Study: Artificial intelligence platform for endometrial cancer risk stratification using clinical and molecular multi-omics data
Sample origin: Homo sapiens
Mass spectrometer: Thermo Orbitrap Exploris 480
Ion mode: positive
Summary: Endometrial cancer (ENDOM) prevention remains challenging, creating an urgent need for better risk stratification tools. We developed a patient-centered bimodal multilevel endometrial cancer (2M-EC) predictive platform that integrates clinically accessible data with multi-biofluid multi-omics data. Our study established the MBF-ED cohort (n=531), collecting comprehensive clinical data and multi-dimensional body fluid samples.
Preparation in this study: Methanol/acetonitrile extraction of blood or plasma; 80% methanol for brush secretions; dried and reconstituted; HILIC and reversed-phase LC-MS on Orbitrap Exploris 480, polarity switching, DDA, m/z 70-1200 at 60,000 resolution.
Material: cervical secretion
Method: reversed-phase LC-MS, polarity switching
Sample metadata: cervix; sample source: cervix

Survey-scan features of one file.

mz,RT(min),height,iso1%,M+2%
106.086,0.69,1.3e6,-,-
207.972,0.69,1.3e6,-,-
172.095,0.69,1.1e6,-,-
144.065,0.69,9.3e5,-,-
200.041,0.69,8.7e5,-,-
84.911,0.69,7.9e5,-,-
298.025,0.70,4.2e6,-,-
296.066,0.70,3.8e6,-,-
207.014,0.70,2.9e6,-,-
219.027,0.70,2.7e6,-,-
120.003,0.70,2.7e6,-,-
201.934,0.70,2.3e6,-,-
325.922,0.70,1.7e6,-,-
150.014,0.70,1.7e6,-,-
225.035,0.70,1.6e6,-,-
228.037,0.70,1.3e6,-,-
149.993,0.70,8.0e5,-,-
187.958,0.70,6.3e5,-,-
156.042,0.71,3.8e6,-,-
316.982,0.71,3.8e6,-,-
164.030,0.71,3.2e6,-,-
151.048,0.71,2.4e6,-,-
205.068,0.71,2.3e6,-,-
374.941,0.71,1.8e6,-,-
267.046,0.71,1.8e6,-,-
180.003,0.71,8.5e5,-,-
142.047,0.71,7.9e5,-,-
229.942,0.71,5.8e5,-,-
223.946,0.71,5.5e5,-,-
163.978,0.71,4.9e5,-,-
214.006,0.72,4.1e6,-,-
192.024,0.72,4.0e6,-,-
154.059,0.72,3.9e6,-,-
233.063,0.72,3.5e6,-,-
271.965,0.72,3.0e6,-,-
206.055,0.72,2.8e6,-,-
152.032,0.72,2.8e6,-,-
285.903,0.72,2.7e6,-,-
160.034,0.72,2.5e6,-,-
198.085,0.72,2.5e6,-,-
287.900,0.72,2.0e6,-,-
343.862,0.72,1.8e6,-,-
512.102,0.72,1.8e6,-,-
188.035,0.72,1.7e6,-,-
361.003,0.72,1.6e6,-,-
74.097,0.72,1.4e6,-,-
220.067,0.72,1.2e6,-,-
287.939,0.72,1.2e6,-,-
432.900,0.72,1.1e6,-,-
273.962,0.72,1.1e6,-,-
227.945,0.72,1.0e6,-,-
229.980,0.72,9.5e5,-,-
303.874,0.72,9.3e5,-,-
401.820,0.72,8.6e5,-,-
339.021,0.72,8.2e5,-,-
390.915,0.72,7.6e5,-,-
434.896,0.72,7.5e5,-,-
550.814,0.72,7.2e5,-,-
492.856,0.72,6.9e5,-,-
243.919,0.72,6.6e5,-,-
521.732,0.72,6.4e5,-,-
463.773,0.72,6.3e5,-,-
207.998,0.72,6.1e5,-,-
287.245,0.72,5.9e5,-,-
274.188,0.72,5.8e5,-,-
459.779,0.72,5.7e5,-,-
421.789,0.72,5.5e5,-,-
249.037,0.72,5.3e5,-,-
164.008,0.72,5.1e5,-,-
363.830,0.72,5.0e5,-,-
570.060,0.72,4.9e5,-,-
260.075,0.72,4.7e5,-,-
405.814,0.72,4.7e5,-,-
185.032,0.72,4.0e5,-,-
265.931,0.72,3.5e5,-,-
423.064,0.73,3.6e6,-,-
170.042,0.73,2.6e6,-,-
263.074,0.73,2.1e6,-,-
83.022,0.73,1.9e6,-,-
194.139,0.73,1.8e6,-,-
345.859,0.73,1.7e6,-,-
674.154,0.73,1.5e6,-,-
146.118,0.73,1.4e6,-,-
461.776,0.73,1.1e6,-,-
403.818,0.73,1.1e6,-,-
301.877,0.73,1.1e6,-,-
425.061,0.73,1.0e6,-,-
477.750,0.73,1.0e6,-,-
103.039,0.73,1.0e6,-,-
419.791,0.73,9.6e5,-,-
519.735,0.73,8.4e5,-,-
535.708,0.73,8.2e5,-,-
359.836,0.73,8.0e5,-,-
361.833,0.73,7.6e5,-,-
439.038,0.73,7.3e5,-,-
593.668,0.73,7.0e5,-,-
538.981,0.73,6.9e5,-,-
192.123,0.73,6.2e5,-,-
537.706,0.73,6.1e5,-,-
200.859,0.73,6.0e5,-,-
